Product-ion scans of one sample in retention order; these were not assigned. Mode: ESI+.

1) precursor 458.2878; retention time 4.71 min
strong (>30%): 132.106 308.226 326.236 86.102 177.132 135.121
medium (5-30%): 149.137 133.107 262.220 228.051 159.121 309.228 256.046 195.141 280.231 93.075 327.238 107.090 315.083 153.130 151.117
weak (<5%): 150.140 121.105 128.111 131.090 263.223 87.105 136.125 178.135 135.085 192.143 151.152 83.052 389.219

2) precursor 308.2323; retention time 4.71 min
strong (>30%): 144.085
medium (5-30%): 135.121 93.075 107.053 145.089 86.102 149.135 107.088 133.105 132.106
weak (<5%): 79.060 117.075 143.074 105.074 308.228 155.066 290.213

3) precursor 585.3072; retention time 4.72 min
strong (>30%): 295.168 323.162
medium (5-30%): 182.085 116.075 120.085 296.171 324.167 263.144 442.239 154.091 210.079 443.191 167.075
weak (<5%): 184.099 267.174 251.141 277.158 297.180 470.235 297.148 443.238 233.166 249.162 583.376 121.088 86.102 215.141

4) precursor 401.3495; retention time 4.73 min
strong (>30%): 366.303 383.329 348.293 384.317
medium (5-30%): 72.086 365.318 367.305 242.180 95.090 267.236 228.051 109.106 81.075 259.207 349.298 155.112 249.223 226.182 98.065 385.317 228.164 137.102 135.121 149.136 79.059 119.089 123.084 331.209 141.096 139.117 121.105
weak (<5%): 93.075 105.075 243.181 217.199 147.121

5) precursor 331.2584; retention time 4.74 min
strong (>30%): 315.053 316.059 270.054
medium (5-30%): 287.057 286.049 95.090 121.106 109.107 301.037 81.075 317.064 107.090 135.122 271.059 93.075 258.056
weak (<5%): 273.044 302.045 299.058 145.106 139.116 133.106 242.060 147.120 79.059 149.101

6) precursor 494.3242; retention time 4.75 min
strong (>30%): 312.200 330.209 287.167
medium (5-30%): 313.189 245.158 186.153 376.216 258.189 136.081 134.064 288.172 277.219 304.194 412.285 331.213 161.065 174.094 165.059 395.263 246.160 159.085 182.086 149.138 295.170 133.069 168.143 151.117 341.173 377.214 430.301 491.282 171.085 394.276 185.065 358.209 314.191

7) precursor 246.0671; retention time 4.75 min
strong (>30%): 202.037 228.234 228.052 169.054 158.065 203.046 170.062 88.080 130.071
medium (5-30%): 204.051 195.069 170.101 212.040 216.052 174.040 105.074 79.058 176.020 198.095 185.080 106.089

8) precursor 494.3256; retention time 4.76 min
strong (>30%): 312.199 330.209 313.186 287.168 245.156 331.083
medium (5-30%): 376.215 258.188 412.286 304.194 136.080 331.213 395.265 182.086 165.059 134.065 159.085 288.170 157.069 186.153 203.075 277.221 174.096 161.064 204.069 135.121 151.117 491.285 394.274 314.183 133.104 145.106 109.106 163.115 185.063 246.159

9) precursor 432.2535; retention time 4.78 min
strong (>30%): 216.109 170.104
medium (5-30%): 146.033 242.123 414.232 429.274 228.106 139.114 133.105 109.104 293.214 217.112 151.115 99.086 430.281 171.108 144.086 276.131 105.075 162.060 243.120 135.121 415.238 100.026 81.075 368.227 136.066 107.090 173.143 300.121 83.054 162.115 316.155 260.134 245.141 270.155

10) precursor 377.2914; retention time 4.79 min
strong (>30%): 359.272 342.246 216.107 147.085 201.095 243.178 121.105 228.052 187.115 175.079 271.173 107.090 173.101 151.080
medium (5-30%): 93.075 159.085 343.250 225.168 215.110 169.106 91.059 161.101 203.110 253.163 189.095 163.080 119.091 155.089 123.085 183.122 72.086 135.085 175.116 197.101 145.067 79.060

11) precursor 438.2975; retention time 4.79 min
strong (>30%): 277.184 123.048 85.033
medium (5-30%): 249.188 379.213 278.185 144.106 163.079 124.052 137.064 295.194 149.064
weak (<5%): 250.191 177.096 109.105 164.083 301.185 177.056 86.037

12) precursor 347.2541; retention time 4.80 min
strong (>30%): 293.215 275.204
medium (5-30%): 121.105 265.219 95.090 147.121 133.106 109.105 81.075 145.106 247.208 107.091 135.121 149.101 131.090 93.075 149.136 163.116 123.121 173.137 139.115 177.132 257.193 119.090 294.217 159.120 161.135 155.112 97.105 125.101 167.112 91.059 229.198 105.074 239.183 97.069

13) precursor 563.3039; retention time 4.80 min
strong (>30%): 225.163 263.142 253.158 116.075
medium (5-30%): 273.166 181.139 120.085 209.134 226.166 169.139 561.309 400.226 264.145 254.162 301.163 160.083 172.120 177.058 274.168 86.101 560.302 229.139 112.077
weak (<5%): 139.092 136.080 225.126 356.199 180.109 401.226 257.133 121.089 192.105 126.132 406.311 295.228 182.149

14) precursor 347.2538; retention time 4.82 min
strong (>30%): 293.214 275.203
medium (5-30%): 95.091 147.121 109.106 121.105 81.076 265.220 145.105 159.122 149.102 133.105 131.089 107.090 173.136 139.116 216.053 119.091 247.209 105.074 257.194 91.060 135.123 93.075 123.121 149.137 294.217 239.186 79.059 171.120 161.136 155.112 153.095 229.198 125.102 187.137

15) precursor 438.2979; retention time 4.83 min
strong (>30%): 131.075 123.049 231.117 277.183
medium (5-30%): 85.034 103.079 232.118 379.215 278.186 137.063 145.105 163.079 436.287 85.071 249.190
weak (<5%): 124.047 149.065 259.147 133.105 105.073 179.037 109.106 435.316 117.095 133.069 335.230 189.117 173.140 107.090 177.054 203.070 144.108 150.068 146.063 151.080 121.104

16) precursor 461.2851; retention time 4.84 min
strong (>30%): 389.253
medium (5-30%): 390.257

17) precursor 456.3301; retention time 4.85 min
strong (>30%): 131.075 389.253
medium (5-30%): 103.080 162.060 132.078 189.117 454.331 117.096
weak (<5%): 175.136 156.082 231.115

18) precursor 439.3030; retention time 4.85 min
strong (>30%): 131.074 231.116
medium (5-30%): 103.080 137.064 132.077 277.181 117.096 351.088 123.048
weak (<5%): 315.163 151.081 232.119 437.256 177.057 163.076 231.150 85.035 162.059 59.056 267.172 133.104 135.057 308.071 135.122 204.180 116.076

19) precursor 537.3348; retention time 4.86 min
strong (>30%): 412.309 126.026 251.179
medium (5-30%): 413.311 85.033 279.174 287.224 535.314 138.097 120.085 231.116 162.059 358.207 116.075 325.238 283.165 376.215 137.064 144.106 411.324 147.119 263.143 133.108 161.138 414.311 132.105 341.248 535.260 135.122 205.198 211.153 125.101 426.242 359.215 381.320 86.102

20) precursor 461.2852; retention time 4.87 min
strong (>30%): 389.253
medium (5-30%): 390.257

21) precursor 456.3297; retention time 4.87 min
strong (>30%): 131.074 389.253
medium (5-30%): 103.080 132.078 309.089
weak (<5%): 189.117 117.095 351.182 175.133 369.194

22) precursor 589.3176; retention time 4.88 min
strong (>30%): 464.220 465.227 466.234
medium (5-30%): 421.238 467.238 406.214 299.142 348.210 392.199 346.193 447.217 422.240 405.208 333.186
weak (<5%): 349.213 407.218 343.166 300.143 301.157 393.204

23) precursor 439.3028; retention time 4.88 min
strong (>30%): 137.064 131.075 308.070 351.087
medium (5-30%): 103.081 177.058 151.080 145.033 247.125 250.147 309.075 325.109 352.094 138.066 422.161 132.079 231.118 267.175 264.153 59.057 175.043
weak (<5%): 178.061 149.064 319.060 85.069 123.048 189.118 147.120 323.095 187.044 120.087 423.161 163.042

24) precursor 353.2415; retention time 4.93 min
strong (>30%): 159.120 119.092 145.103 147.121 151.116 247.089 351.186 135.123 107.090 294.248 133.106 105.077 161.134 351.217 109.105 199.147 287.117 95.090 183.119 147.048 93.073 336.257

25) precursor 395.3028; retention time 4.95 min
strong (>30%): 377.282 330.246 359.272 245.193 147.084 163.080 273.188 151.079 360.258 175.079 161.100 255.178 175.116
medium (5-30%): 70.071 227.183 203.110 123.121 185.100 189.095 331.248 378.286 135.084 157.105 81.075 129.075 109.106 88.081 143.090 165.094 199.116 131.090 171.121 189.131 119.089 185.136 180.106

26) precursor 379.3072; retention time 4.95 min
strong (>30%): 362.272 344.259 361.287 72.086 245.193
medium (5-30%): 95.090 263.207 363.276 107.090 203.183 147.084 154.090 113.064 227.183 119.089 135.122 151.151 149.138 345.263 171.120 109.105 133.105 194.122 255.183 97.069 125.064 161.101 273.188 137.100 93.074 135.085 147.123 149.099 152.111 151.080 159.120

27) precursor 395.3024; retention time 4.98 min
strong (>30%): 330.245 377.282 359.272 273.188 245.194 147.085 163.079 360.259 175.080 151.079 255.178 161.101 203.111 175.115
medium (5-30%): 227.183 70.071 378.285 81.075 157.105 185.101 171.120 123.121 189.095 143.089 88.081 129.074 109.106 135.085 189.131 131.089 133.106 331.250 199.116 180.105 119.089 149.100

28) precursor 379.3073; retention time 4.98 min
strong (>30%): 362.273 361.288 344.260 72.086 245.192 109.106 95.089 147.083 175.077 147.120 121.105 273.189 133.106 161.100
medium (5-30%): 119.091 135.121 227.181 93.075 149.136 81.075 363.275 330.246 263.202 145.106 203.109 255.171 171.120 175.116 107.089 125.063 113.066 151.079 159.122 129.074 229.126 143.088

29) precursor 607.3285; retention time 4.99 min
strong (>30%): 166.090 291.173 148.080
medium (5-30%): 273.163 167.094 168.105 292.177 482.231 293.188 357.148
weak (<5%): 180.106 150.095 274.165 149.084 483.238

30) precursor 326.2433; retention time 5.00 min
strong (>30%): 86.102 133.106 132.106 135.121 93.075 149.137 159.121 177.132 107.090
medium (5-30%): 151.115 131.090 117.074 105.075 91.059 135.085 81.075 95.090 79.059 83.054 153.131 121.106 119.090 123.085 109.070 134.109 195.142 121.069 136.125
weak (<5%): 178.134 87.104 149.099 95.052 107.055 152.118 108.093 150.139

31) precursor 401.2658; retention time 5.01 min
strong (>30%): 95.091 363.304 81.075 135.122 121.106 279.236 261.224 109.106 161.136 107.090 147.121 334.277 93.075 133.106 123.120 364.294 149.136 381.314 119.090
medium (5-30%): 316.266 231.214 173.136 145.105 137.135 70.071 79.060 105.074 243.214 159.121 163.152 91.059 179.148 175.151 131.091 262.229 347.221

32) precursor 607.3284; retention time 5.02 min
strong (>30%): 166.090 148.080 291.174
medium (5-30%): 273.163 180.105 293.190 167.093 482.231 168.106 303.174 292.176 275.178 299.142
weak (<5%): 305.152 301.155 342.176 313.180 314.181 150.097 357.149 464.220 149.083 341.169 274.166 484.244

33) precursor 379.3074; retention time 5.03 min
strong (>30%): 344.261 361.288 147.085 273.188 163.079 245.193 175.079
medium (5-30%): 151.079 175.116 255.177 161.100 203.110 345.265 227.183 362.290 185.100 157.106 135.084 189.094 290.215 81.075 129.074 171.121 123.121 189.131 109.106 72.087 143.089 199.115 164.079 131.090 133.069 165.094 149.100 149.064 217.126

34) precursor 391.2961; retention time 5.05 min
strong (>30%): 355.266 159.121 147.121 337.255
medium (5-30%): 145.105 161.137 135.121 173.136 356.270 133.105 199.152 107.089 177.132 121.105 149.135 109.106 195.141 175.152 95.091 119.090 213.167 185.135 105.074 131.089 207.142 163.115 319.243 193.126 215.183 254.208 157.105 227.183 187.152 241.199 373.274 81.074

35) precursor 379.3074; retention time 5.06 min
strong (>30%): 344.261 361.287 147.085 163.079 273.188 175.079 245.193 151.080
medium (5-30%): 175.116 161.100 255.178 227.183 362.290 345.264 203.110 185.100 157.105 135.085 290.215 189.095 129.074 81.075 123.121 171.121 109.105 72.086 143.089 189.131 199.116 133.070 119.090 149.100 165.094 206.121 105.075 185.136

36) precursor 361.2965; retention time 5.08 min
strong (>30%): 344.260 147.085 163.080 151.080 175.078 175.116 81.075 245.193 273.189 161.100 109.107 227.183 157.105
medium (5-30%): 129.075 123.122 135.085 131.089 91.059 95.090 185.101 93.076 133.105 164.078 117.074 143.088 119.090 189.094 121.106 171.121 348.292 107.054 145.106 199.114 231.178 105.075 123.085

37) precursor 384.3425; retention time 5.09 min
strong (>30%): 348.293 365.319 349.296
medium (5-30%): 366.322 72.087 95.090 330.282 133.105
weak (<5%): 107.090 109.107 81.076 147.121 231.215 121.105 161.137 93.074 105.075

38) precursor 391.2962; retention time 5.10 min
strong (>30%): 355.266 159.121 161.137 147.121 337.254
medium (5-30%): 145.106 135.121 133.105 199.150 356.271 185.138 177.133 213.167 121.106 149.136 95.090 173.137 109.105 119.090 254.205 175.153 105.075 193.126 373.277 195.141 227.148 157.105 131.090 255.211 160.124 107.090 241.199 335.242 187.153 338.262 171.122

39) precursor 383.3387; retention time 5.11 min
strong (>30%): 348.293 365.320
medium (5-30%): 349.295 72.086 366.323 95.090 330.285 81.075 121.106 147.120 119.090
weak (<5%): 133.106 109.106 91.061 107.090 135.122 93.074 231.215 350.299

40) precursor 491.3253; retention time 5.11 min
strong (>30%): 473.303 255.174 474.308 130.090 327.198
medium (5-30%): 183.190 404.232 84.085 128.075 405.240 128.111 410.273 389.210 428.286 360.218 234.152 256.175 192.142 210.153 377.244 166.163 367.188 455.291 445.310 304.158 259.139 328.203 147.118 423.251 86.101 376.236 126.095 201.131 342.207 344.226 406.243

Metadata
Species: Mus musculus
Mass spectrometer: impact
Sample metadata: infection phase: post; material: feces; latitude and longitude as deposited: 32.84 N, 117.26 W; extract: 50% methanol; time: day 64 post-infection; treatment: uninfected control; method: LC-MS C18 positive ESI, maXis Impact; health: healthy
